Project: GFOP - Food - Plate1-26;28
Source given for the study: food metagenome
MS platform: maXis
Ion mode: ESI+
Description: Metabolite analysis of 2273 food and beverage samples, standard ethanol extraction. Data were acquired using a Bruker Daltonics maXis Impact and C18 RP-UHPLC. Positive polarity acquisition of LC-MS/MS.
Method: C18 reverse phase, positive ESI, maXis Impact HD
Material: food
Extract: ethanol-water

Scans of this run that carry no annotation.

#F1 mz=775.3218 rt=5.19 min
- 136.073 -- 4
- 255.113 -- 4
- 353.099 -- 4
- 381.140 -- 7
- 488.179 -- 10
- 530.194 -- 6
- 574.182 -- 4
- 576.235 -- 22
- 577.230 -- 7
- 620.225 -- 100
- 621.227 -- 42
- 622.229 -- 11
- 652.249 -- 17
- 653.255 -- 8

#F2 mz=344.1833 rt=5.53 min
- 206.114 -- 11
- 230.115 -- 26
- 231.098 -- 14
- 231.122 -- 13
- 240.137 -- 26
- 254.185 -- 12
- 257.138 -- 19
- 258.148 -- 17
- 272.198 -- 11
- 273.183 -- 10
- 282.183 -- 12
- 284.066 -- 19
- 300.195 -- 100
- 301.197 -- 14

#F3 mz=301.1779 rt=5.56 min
- 157.063 -- 18
- 175.071 -- 16
- 185.095 -- 15
- 188.080 -- 15
- 203.105 -- 54
- 213.090 -- 20
- 217.121 -- 39
- 219.099 -- 24
- 223.106 -- 25
- 231.100 -- 100
- 232.103 -- 14
- 241.121 -- 19
- 257.154 -- 15
- 273.184 -- 27

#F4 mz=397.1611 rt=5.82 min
- 369.164 -- 10
- 397.161 -- 100

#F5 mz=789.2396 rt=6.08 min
- 569.220 -- 1
- 613.207 -- 100
- 614.211 -- 36
- 615.212 -- 8
- 616.211 -- 1
- 789.239 -- 15

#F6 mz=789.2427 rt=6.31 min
- 613.207 -- 100
- 614.210 -- 42
- 615.214 -- 9
- 789.241 -- 20

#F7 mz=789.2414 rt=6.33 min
- 569.224 -- 1
- 613.207 -- 100
- 614.212 -- 40
- 615.214 -- 9
- 616.214 -- 2
- 789.240 -- 15

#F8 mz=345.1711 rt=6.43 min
- 189.052 -- 13
- 215.104 -- 11
- 229.121 -- 10
- 231.099 -- 100
- 232.103 -- 10
- 257.116 -- 15
- 257.151 -- 15
- 271.168 -- 13
- 275.089 -- 14
- 281.152 -- 12
- 299.163 -- 39
- 301.177 -- 12
- 317.173 -- 15
- 345.169 -- 34

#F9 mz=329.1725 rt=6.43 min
- 173.056 -- 27
- 183.078 -- 25
- 197.093 -- 35
- 215.103 -- 100
- 216.108 -- 18
- 223.109 -- 24
- 225.124 -- 35
- 229.119 -- 14
- 231.136 -- 22
- 241.120 -- 16
- 259.094 -- 93
- 267.173 -- 21
- 273.183 -- 33
- 283.169 -- 38

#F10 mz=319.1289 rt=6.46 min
- 183.113 -- 6
- 185.095 -- 12
- 193.098 -- 5
- 199.111 -- 5
- 201.091 -- 5
- 211.107 -- 6
- 215.100 -- 6
- 239.101 -- 12
- 243.170 -- 7
- 253.156 -- 12
- 257.149 -- 6
- 271.166 -- 16
- 272.172 -- 5
- 319.130 -- 100

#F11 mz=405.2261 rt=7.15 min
- 227.104 -- 26
- 233.114 -- 24
- 243.135 -- 21
- 245.116 -- 36
- 247.130 -- 27
- 255.136 -- 28
- 261.110 -- 36
- 261.146 -- 48
- 271.130 -- 19
- 289.106 -- 19
- 297.184 -- 21
- 303.193 -- 100
- 304.195 -- 21
- 313.177 -- 26

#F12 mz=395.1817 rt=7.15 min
- 367.185 -- 11
- 395.182 -- 100

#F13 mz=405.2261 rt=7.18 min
- 227.104 -- 27
- 233.113 -- 32
- 243.135 -- 31
- 245.114 -- 24
- 247.132 -- 18
- 255.134 -- 32
- 261.109 -- 44
- 261.147 -- 51
- 285.184 -- 21
- 289.142 -- 24
- 297.182 -- 18
- 303.194 -- 100
- 304.197 -- 25
- 313.179 -- 23

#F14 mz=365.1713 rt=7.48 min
- 163.073 -- 10
- 205.120 -- 100
- 206.122 -- 16
- 217.118 -- 5
- 219.136 -- 57
- 220.140 -- 11
- 231.136 -- 52
- 232.142 -- 9
- 244.147 -- 6
- 245.152 -- 9
- 259.163 -- 7
- 301.215 -- 45
- 302.219 -- 22
- 323.193 -- 6

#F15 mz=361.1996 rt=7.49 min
- 205.120 -- 100
- 206.126 -- 9
- 219.137 -- 64
- 220.141 -- 6
- 231.136 -- 57
- 232.142 -- 5
- 236.108 -- 7
- 243.121 -- 7
- 245.153 -- 21
- 259.168 -- 14
- 301.214 -- 62

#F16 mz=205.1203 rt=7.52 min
- 102.043 -- 14
- 103.052 -- 35
- 128.061 -- 6
- 129.067 -- 10
- 130.038 -- 22
- 130.075 -- 9
- 131.046 -- 23
- 147.043 -- 8
- 148.049 -- 100
- 149.054 -- 6
- 162.065 -- 7
- 163.073 -- 8
- 175.071 -- 10
- 205.121 -- 11

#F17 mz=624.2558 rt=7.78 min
- 393.969 -- 2
- 413.976 -- 2
- 415.971 -- 1
- 455.988 -- 1
- 475.990 -- 2
- 477.988 -- 4
- 540.005 -- 10
- 541.009 -- 1
- 545.219 -- 2
- 558.016 -- 3
- 605.239 -- 3
- 606.243 -- 1
- 622.029 -- 100
- 624.257 -- 3

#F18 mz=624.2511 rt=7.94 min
- 393.969 -- 2
- 415.973 -- 2
- 455.987 -- 3
- 475.993 -- 2
- 477.989 -- 4
- 540.005 -- 11
- 545.219 -- 9
- 546.220 -- 3
- 558.017 -- 4
- 573.215 -- 5
- 605.239 -- 10
- 606.244 -- 4
- 622.029 -- 100
- 624.255 -- 5

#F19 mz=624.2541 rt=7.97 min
- 393.971 -- 3
- 455.985 -- 2
- 475.992 -- 3
- 477.986 -- 5
- 529.221 -- 2
- 540.006 -- 10
- 545.216 -- 11
- 546.222 -- 4
- 558.018 -- 3
- 573.214 -- 5
- 605.240 -- 11
- 606.242 -- 4
- 622.029 -- 100
- 624.254 -- 5

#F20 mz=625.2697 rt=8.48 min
- 393.969 -- 4
- 413.979 -- 3
- 415.973 -- 3
- 455.982 -- 3
- 475.991 -- 3
- 477.988 -- 6
- 538.255 -- 3
- 540.007 -- 14
- 541.007 -- 2
- 558.014 -- 4
- 565.249 -- 3
- 622.030 -- 100
- 623.033 -- 26
- 625.267 -- 10

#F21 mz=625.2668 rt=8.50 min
- 393.970 -- 3
- 455.988 -- 3
- 466.236 -- 3
- 477.989 -- 4
- 521.254 -- 3
- 538.256 -- 13
- 539.260 -- 4
- 540.007 -- 13
- 558.015 -- 6
- 565.246 -- 9
- 566.249 -- 7
- 622.029 -- 100
- 623.033 -- 24
- 625.265 -- 26

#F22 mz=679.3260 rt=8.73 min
- 307.164 -- 13
- 308.167 -- 4
- 573.336 -- 5
- 591.344 -- 53
- 592.351 -- 24
- 593.351 -- 6
- 635.336 -- 36
- 636.341 -- 20
- 679.327 -- 100

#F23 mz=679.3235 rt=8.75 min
- 307.164 -- 23
- 308.171 -- 7
- 573.334 -- 7
- 591.344 -- 59
- 592.346 -- 23
- 593.351 -- 4
- 635.336 -- 57
- 636.338 -- 20
- 679.326 -- 100

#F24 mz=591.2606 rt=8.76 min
- 473.239 -- 3
- 487.246 -- 4
- 505.227 -- 4
- 531.244 -- 9
- 532.243 -- 5
- 533.253 -- 20
- 534.254 -- 9
- 588.552 -- 4
- 591.261 -- 100

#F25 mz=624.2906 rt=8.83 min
- 393.968 -- 2
- 413.974 -- 1
- 415.972 -- 2
- 455.989 -- 2
- 475.994 -- 2
- 477.987 -- 5
- 531.234 -- 1
- 540.005 -- 10
- 549.251 -- 1
- 558.015 -- 4
- 591.260 -- 3
- 592.266 -- 1
- 622.029 -- 100
- 624.290 -- 2

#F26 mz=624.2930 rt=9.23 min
- 393.970 -- 3
- 455.986 -- 1
- 475.991 -- 2
- 477.986 -- 4
- 540.004 -- 10
- 545.254 -- 8
- 546.260 -- 3
- 558.014 -- 4
- 573.249 -- 4
- 574.255 -- 2
- 605.275 -- 10
- 606.279 -- 4
- 622.029 -- 100
- 624.290 -- 4

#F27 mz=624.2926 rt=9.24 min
- 393.967 -- 3
- 415.971 -- 2
- 455.984 -- 2
- 475.995 -- 3
- 477.988 -- 5
- 540.005 -- 11
- 545.254 -- 15
- 546.257 -- 5
- 558.015 -- 4
- 573.249 -- 5
- 605.275 -- 11
- 606.279 -- 4
- 622.029 -- 100
- 624.291 -- 5

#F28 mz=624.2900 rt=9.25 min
- 331.954 -- 1
- 393.973 -- 2
- 413.975 -- 1
- 415.972 -- 1
- 455.987 -- 2
- 475.997 -- 2
- 477.988 -- 4
- 540.007 -- 10
- 545.253 -- 4
- 546.260 -- 1
- 558.018 -- 4
- 605.272 -- 3
- 622.029 -- 100

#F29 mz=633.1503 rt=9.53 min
- 223.061 -- 3
- 224.066 -- 4
- 225.057 -- 6
- 285.005 -- 2
- 300.062 -- 2
- 301.056 -- 2
- 355.068 -- 6
- 357.069 -- 7
- 373.094 -- 3
- 633.151 -- 100

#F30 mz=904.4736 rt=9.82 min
- 164.007 -- 6
- 184.071 -- 5
- 188.084 -- 4
- 303.982 -- 8
- 305.979 -- 100
- 306.978 -- 19
- 603.536 -- 50
- 604.537 -- 21
- 605.545 -- 4
- 764.519 -- 4
- 786.505 -- 7
- 787.516 -- 5
- 902.490 -- 6
- 904.480 -- 55

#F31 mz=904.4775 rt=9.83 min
- 164.006 -- 3
- 188.088 -- 5
- 303.984 -- 7
- 305.979 -- 100
- 306.981 -- 13
- 307.981 -- 8
- 599.503 -- 3
- 603.538 -- 48
- 604.538 -- 15
- 605.536 -- 4
- 624.244 -- 3
- 786.502 -- 8
- 787.506 -- 3
- 904.477 -- 40

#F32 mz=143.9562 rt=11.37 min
- 62.929 -- 56
- 103.952 -- 6
- 121.964 -- 100
- 122.968 -- 4
- 123.963 -- 11
- 131.960 -- 90
- 132.960 -- 5
- 133.957 -- 8

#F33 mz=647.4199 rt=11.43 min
- 158.967 -- 12
- 632.425 -- 11
- 645.549 -- 33
- 647.423 -- 100

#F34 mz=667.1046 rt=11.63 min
- 158.964 -- 10
- 667.103 -- 100

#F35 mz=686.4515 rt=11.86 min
- 158.960 -- 5
- 216.921 -- 10
- 615.579 -- 8
- 670.790 -- 7
- 671.120 -- 6
- 686.453 -- 100
